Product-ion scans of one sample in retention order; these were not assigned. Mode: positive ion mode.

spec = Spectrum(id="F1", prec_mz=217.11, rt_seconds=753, mz_array=[134.96, 141.00, 108.50, 132.96, 132.50, 119.93, 97.99, 152.96, 90.49, 194.95, 118.50, 93.06, 153.94, 127.00, 102.93, 107.00, 125.04, 141.92, 161.89, 215.11, 127.51, 120.95, 139.00, 136.99, 121.03, 122.99, 131.92, 155.08, 150.97, 192.46, 99.49, 100.49, 119.49, 120.04, 130.09, 141.99], intensity_array=[100, 27, 23, 20, 17, 16, 15, 15, 15, 15, 14, 13, 13, 12, 12, 12, 12, 12, 12, 12, 11, 11, 11, 11, 11, 11, 11, 11, 10, 10, 10, 10, 10, 10, 10, 10])

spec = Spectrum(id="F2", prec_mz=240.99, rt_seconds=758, mz_array=[162.97, 180.98, 163.00, 182.99, 147.95, 134.98, 150.95, 100.94, 164.97, 182.97, 135.06, 236.97, 165.06, 167.45, 181.13, 134.92, 168.96, 75.45, 116.92, 144.93, 199.00, 145.02, 166.96, 79.09, 104.02, 124.97, 182.46, 195.08, 154.00, 230.86, 109.98, 138.99, 150.97, 152.99, 143.00, 60.58], intensity_array=[100, 38, 18, 18, 17, 17, 15, 14, 13, 11, 11, 11, 10, 10, 10, 10, 10, 10, 10, 10, 9, 9, 9, 9, 9, 9, 9, 9, 9, 9, 8, 8, 8, 8, 8, 8])

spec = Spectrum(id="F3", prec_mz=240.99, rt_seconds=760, mz_array=[162.98, 180.98, 134.98, 152.99, 147.95, 163.98, 134.95, 199.00, 164.00, 176.11, 178.96, 221.03, 145.95, 110.02, 148.34, 140.00, 150.95, 153.96, 135.92, 120.59, 174.96, 116.97, 132.95, 148.95, 174.76, 130.09, 155.97, 180.12, 199.00, 84.97, 164.24, 146.95, 164.97, 51.26, 95.87, 172.97], intensity_array=[100, 43, 19, 16, 15, 12, 11, 11, 11, 11, 9, 9, 9, 8, 8, 8, 8, 8, 8, 8, 8, 7, 7, 7, 7, 7, 7, 7, 7, 7, 7, 7, 6, 6, 6, 6])

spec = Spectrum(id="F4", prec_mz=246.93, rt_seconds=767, mz_array=[153.89, 168.92, 171.90, 186.93, 170.91, 173.91, 155.89, 188.92, 140.99, 168.99, 159.01, 189.92, 90.91, 131.41, 197.99, 85.43, 105.00, 115.85, 209.95, 109.99, 151.90, 162.97, 116.00, 124.09, 102.05, 102.36, 129.96, 125.00, 156.94, 167.00, 188.90, 132.96, 159.03, 134.98, 167.87, 211.85], intensity_array=[100, 69, 58, 56, 35, 33, 26, 24, 22, 22, 19, 15, 15, 13, 12, 11, 11, 11, 11, 11, 11, 11, 10, 10, 10, 10, 10, 10, 10, 10, 10, 10, 10, 9, 9, 9])

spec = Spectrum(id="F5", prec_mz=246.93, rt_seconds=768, mz_array=[186.93, 168.92, 153.89, 171.90, 188.93, 125.00, 155.89, 90.90, 168.99, 134.96, 187.00, 141.00, 167.00, 123.00, 169.03, 92.90, 170.92, 138.51, 125.07, 152.95, 214.00, 168.95, 173.90, 154.89, 92.34, 169.95, 176.97, 210.13, 169.92, 188.90, 117.92, 59.53, 188.98, 120.08, 151.98, 143.01], intensity_array=[100, 83, 82, 76, 35, 30, 24, 23, 21, 21, 19, 17, 16, 16, 16, 15, 15, 14, 13, 13, 13, 12, 12, 12, 12, 12, 12, 12, 11, 11, 11, 11, 11, 11, 11, 11])

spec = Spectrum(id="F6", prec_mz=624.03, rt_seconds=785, mz_array=[622.03, 540.01, 477.99, 558.02, 475.99], intensity_array=[100, 16, 7, 5, 5])

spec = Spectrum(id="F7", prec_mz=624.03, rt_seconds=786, mz_array=[622.03, 540.01, 477.99], intensity_array=[100, 11, 4])

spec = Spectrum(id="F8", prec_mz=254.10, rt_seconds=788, mz_array=[134.96, 152.97, 132.96, 102.93, 178.95, 150.95, 161.89, 196.96, 193.96, 196.91, 157.46, 164.12, 168.96, 211.15, 197.89, 157.01, 166.95, 213.03, 213.11, 227.05, 243.09, 162.02, 176.91, 179.95, 136.94, 101.92, 119.94, 188.12, 55.66, 119.01, 190.22, 194.92, 213.93, 83.99, 169.92, 194.97], intensity_array=[100, 24, 21, 18, 14, 12, 11, 9, 8, 7, 7, 7, 7, 7, 7, 7, 6, 6, 6, 6, 6, 6, 6, 6, 6, 6, 6, 6, 6, 6, 6, 6, 6, 5, 5, 5])

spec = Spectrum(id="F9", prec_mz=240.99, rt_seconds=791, mz_array=[162.97, 180.99, 134.98, 199.00, 152.45, 170.47, 171.05, 150.95, 54.63, 199.06, 137.15, 181.99, 61.72, 84.96, 183.00, 134.96, 152.55, 126.97, 132.96, 137.87, 179.08, 229.11, 97.94, 158.09, 161.96, 161.98, 45.35, 100.94, 146.96, 197.12, 158.94, 134.44, 151.96, 152.95, 175.95, 180.65], intensity_array=[100, 40, 22, 21, 13, 11, 10, 10, 10, 10, 9, 9, 9, 9, 9, 9, 9, 9, 9, 9, 9, 8, 8, 8, 8, 8, 8, 8, 8, 8, 7, 7, 7, 7, 7, 7])

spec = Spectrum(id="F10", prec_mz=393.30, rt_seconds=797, mz_array=[393.21, 228.91, 134.96, 256.94, 189.86, 162.97, 265.97, 393.30, 102.93, 277.89, 149.02, 235.06, 150.95, 182.91, 196.95, 170.92, 57.47, 276.58, 234.10, 136.95, 287.15, 176.04, 281.12, 290.17, 315.14, 234.90, 140.00, 213.01, 238.88, 186.92, 194.89, 149.10, 46.83, 88.68, 255.89, 297.88], intensity_array=[100, 18, 17, 15, 15, 15, 13, 12, 12, 12, 11, 11, 11, 11, 11, 10, 10, 10, 10, 10, 10, 10, 10, 10, 10, 9, 9, 9, 9, 9, 9, 9, 9, 9, 9, 9])

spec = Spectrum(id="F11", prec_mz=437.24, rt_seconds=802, mz_array=[437.24, 170.96, 162.97, 359.00, 152.95, 137.93, 61.24, 388.92, 296.50, 47.60, 250.90, 277.17, 324.48, 168.97, 347.17, 434.97, 47.77, 197.88, 212.09, 350.01, 335.47, 354.47, 254.89, 359.86, 150.06, 181.07, 411.62, 157.02, 300.47, 325.13, 339.50, 352.02, 160.00, 223.49, 238.91, 253.17], intensity_array=[100, 6, 6, 5, 5, 5, 4, 4, 4, 4, 4, 4, 4, 4, 4, 4, 4, 4, 4, 4, 4, 4, 4, 4, 4, 4, 4, 4, 4, 4, 4, 4, 4, 4, 4, 4])

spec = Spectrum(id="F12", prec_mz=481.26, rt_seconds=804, mz_array=[481.26, 481.33, 130.48, 254.10, 363.13, 420.18, 305.66, 128.11, 239.11, 434.28, 140.07, 423.24, 127.11, 186.12, 225.62, 265.09, 332.98, 449.52, 134.96, 63.99, 276.82, 278.90, 352.09, 379.05, 159.09, 250.95, 380.37, 246.08, 285.75, 304.04, 464.27, 317.08, 323.22, 352.50, 395.20, 451.73], intensity_array=[100, 5, 3, 3, 3, 3, 3, 3, 3, 3, 3, 3, 3, 3, 3, 3, 3, 3, 2, 2, 2, 2, 2, 2, 2, 2, 2, 2, 2, 2, 2, 2, 2, 2, 2, 2])

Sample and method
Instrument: maXis
This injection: run type: blank
Title: Cave Bacteria Metabolic Profiling
Keywords: Cave Bacteria
